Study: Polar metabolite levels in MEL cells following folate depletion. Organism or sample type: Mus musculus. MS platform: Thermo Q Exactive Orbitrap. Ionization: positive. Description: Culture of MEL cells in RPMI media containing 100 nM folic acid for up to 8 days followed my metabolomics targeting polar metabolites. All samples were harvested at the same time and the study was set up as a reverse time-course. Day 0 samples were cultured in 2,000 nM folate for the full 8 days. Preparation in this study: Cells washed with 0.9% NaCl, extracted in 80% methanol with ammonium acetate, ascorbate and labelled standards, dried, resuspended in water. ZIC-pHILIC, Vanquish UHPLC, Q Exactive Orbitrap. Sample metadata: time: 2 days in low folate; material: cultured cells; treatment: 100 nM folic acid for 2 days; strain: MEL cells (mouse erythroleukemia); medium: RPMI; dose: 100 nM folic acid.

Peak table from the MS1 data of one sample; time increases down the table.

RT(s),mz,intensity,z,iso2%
130,376.269,9.1e4,-,-
131,328.232,5.8e5,-,-
131,288.157,2.2e5,-,-
131,490.286,1.8e5,-,-
132,174.149,8.4e5,-,-
132,176.074,8.3e5,-,-
132,218.084,6.7e5,-,-
132,219.113,6.6e5,-,-
132,362.254,6.4e5,1,-
132,142.123,5.1e5,-,-
132,261.217,4.2e5,-,-
132,102.128,4.0e5,-,-
132,231.170,3.8e5,-,-
132,156.138,3.7e5,-,-
132,214.180,3.6e5,-,-
132,209.138,3.2e5,-,-
132,229.154,3.0e5,-,-
132,293.152,2.9e5,-,-
132,202.086,2.7e5,-,-
132,334.222,2.5e5,-,-
132,378.239,2.0e5,1,-
132,324.201,1.8e5,-,-
132,279.076,1.8e5,-,-
132,344.207,1.7e5,-,-
132,374.171,1.7e5,-,-
132,320.206,1.6e5,-,-
132,736.575,1.6e5,-,-
132,302.268,1.3e5,-,-
132,288.126,1.3e5,-,-
132,328.223,1.3e5,-,-
132,303.227,1.2e5,-,-
132,304.211,1.2e5,-,-
132,265.097,1.1e5,-,-
132,352.224,1.1e5,-,-
132,371.181,1.1e5,1,-
132,425.275,1.0e5,-,-
132,436.254,9.3e4,-,-
132,320.170,8.6e4,-,-
132,287.232,7.1e5,1,-
132,361.244,3.9e5,-,-
132,402.233,3.1e5,-,-
132,446.259,2.7e5,-,-
132,488.242,2.2e5,-,-
132,490.258,2.2e5,-,-
132,400.173,1.5e5,-,-
132,290.196,1.4e5,-,-
132,340.259,1.3e5,-,-
132,308.206,1.1e5,-,-
132,419.228,1.0e5,-,-
132,464.285,9.1e4,-,-
133,84.508,8.7e5,-,-
133,128.107,4.2e5,-,-
133,245.222,4.0e5,-,-
133,442.220,3.1e5,-,-
133,316.186,2.4e5,-,-
133,358.207,2.4e5,-,-
133,700.526,1.9e5,-,-
133,290.207,1.8e5,-,-
133,348.238,1.8e5,-,-
133,195.977,1.8e5,-,-
133,91.743,1.5e5,-,-
133,274.165,1.4e5,-,-
133,288.180,1.3e5,-,-
133,87.175,1.2e5,-,-
133,346.222,9.3e4,-,-
133,315.143,8.4e4,-,-
133,430.264,8.3e4,-,-
133,402.212,8.2e4,-,-
135,87.092,2.6e5,-,-
135,369.351,2.3e5,-,-
135,254.160,1.8e5,-,-
135,725.529,1.5e5,-,-
135,793.555,1.5e5,-,-
135,313.175,1.5e5,-,-
135,260.149,1.3e5,-,-
135,262.165,1.2e5,-,-
136,705.582,1.5e5,-,-
136,721.555,1.4e5,-,-
136,740.556,1.3e5,-,-
136,450.226,1.1e5,-,-
136,389.239,9.7e4,-,-
136,265.155,7.7e4,-,-
136,261.126,7.2e4,-,-
136,417.357,7.2e4,-,-
136,302.305,3.3e5,-,-
138,648.628,2.2e5,-,-
138,706.572,1.5e5,-,-
138,241.154,1.3e5,-,-
138,89.060,1.3e5,-,-
138,83.067,1.2e5,-,-
138,257.152,1.1e5,-,-
138,753.559,8.9e4,-,-
138,479.325,7.6e4,-,-
138,370.354,6.7e4,-,-
139,241.184,3.1e5,-,-
139,731.604,1.7e5,-,-
139,478.321,1.4e5,-,-
139,748.523,1.4e5,-,-
139,620.435,1.3e5,-,-
139,762.527,1.2e5,-,-
139,133.086,8.8e4,-,-
139,303.308,8.6e4,-,-
139,399.346,6.7e4,-,-
141,822.633,1.6e5,-,-
141,334.295,1.4e5,-,-
141,722.510,1.4e5,-,-
141,211.180,1.1e5,-,-
141,764.597,8.2e4,-,-
142,186.112,1.4e5,-,-
142,754.571,1.2e5,-,-
142,83.060,1.1e5,-,-
142,89.107,1.0e5,-,-
142,384.403,1.0e5,-,-
143,360.362,7.0e5,-,-
143,174.112,1.4e5,-,-
143,125.082,9.0e4,-,-
143,82.731,8.2e4,-,-
143,359.204,7.3e4,-,-
143,308.133,6.6e4,-,-
145,787.663,1.5e5,-,-
145,183.092,1.5e5,-,-
145,717.525,1.2e5,-,-
145,646.612,1.2e5,-,-
145,116.071,9.5e4,-,-
145,260.185,8.2e4,-,-
145,131.118,8.1e4,-,-
145,254.175,6.9e4,-,-
146,215.978,2.8e5,-,-
146,318.300,1.9e5,-,-
146,576.410,1.3e5,-,-
146,246.206,1.3e5,-,-
146,743.540,1.2e5,-,-
146,250.051,8.3e4,-,-
146,528.257,8.1e4,-,-
146,251.981,7.7e4,-,-
148,227.175,2.7e5,-,-
148,794.565,1.1e5,-,-
148,261.036,1.1e5,-,-
148,691.544,1.0e5,-,-
148,368.424,9.0e4,-,-
148,131.162,6.9e4,-,-
149,160.076,5.5e5,-,-
149,252.144,3.1e5,-,-
149,301.118,2.8e5,1,-
149,361.365,2.6e5,-,-
149,182.092,2.0e5,-,-
149,722.509,1.4e5,-,-
149,693.525,1.3e5,-,-
149,798.538,1.1e5,-,-
149,272.294,9.9e4,-,-
149,167.081,9.8e4,-,-
149,259.201,9.5e4,-,-
149,374.341,7.5e4,-,-
151,172.097,3.0e5,-,-
151,760.615,2.3e5,1,-
151,820.616,1.5e5,-,-
151,254.115,1.2e5,-,-
151,796.582,1.0e5,-,-
152,198.052,4.9e5,-,-
152,334.338,1.2e5,-,-
152,185.165,1.1e5,-,-
152,729.589,1.1e5,-,-
152,356.279,1.1e5,-,-
152,142.123,1.0e5,-,-
152,139.050,9.9e4,-,-
152,124.076,9.1e4,-,-
152,245.222,8.7e4,-,-
152,228.232,8.4e4,-,-
152,649.630,8.3e4,-,-
152,717.524,8.1e4,-,-
152,279.137,7.4e4,-,-
154,104.071,6.0e5,-,-
154,186.058,3.9e5,-,-
154,227.139,2.3e5,-,-
154,199.087,1.4e5,-,-
154,91.743,9.9e4,-,-
155,138.091,2.1e5,-,-
155,149.013,1.1e5,-,-
155,155.107,8.8e4,-,-
155,79.841,8.6e4,-,-
155,465.376,7.2e4,-,-
157,183.149,1.5e5,-,-
157,254.159,1.5e5,-,-
157,286.117,1.3e5,-,-
157,290.269,1.2e5,-,-
157,256.227,7.3e4,-,-
157,389.239,6.8e4,-,-
158,204.069,2.8e5,-,-
158,155.118,1.1e5,-,-
158,125.082,1.0e5,-,-
158,787.663,1.0e5,-,-
158,263.139,9.9e4,-,-
158,838.627,9.6e4,-,-
159,169.076,4.3e5,-,-
159,89.060,3.2e5,-,-
159,133.086,1.7e5,-,-
159,816.640,1.1e5,-,-
159,173.128,9.9e4,-,-
161,346.310,1.7e5,-,-
161,818.604,9.6e4,-,-
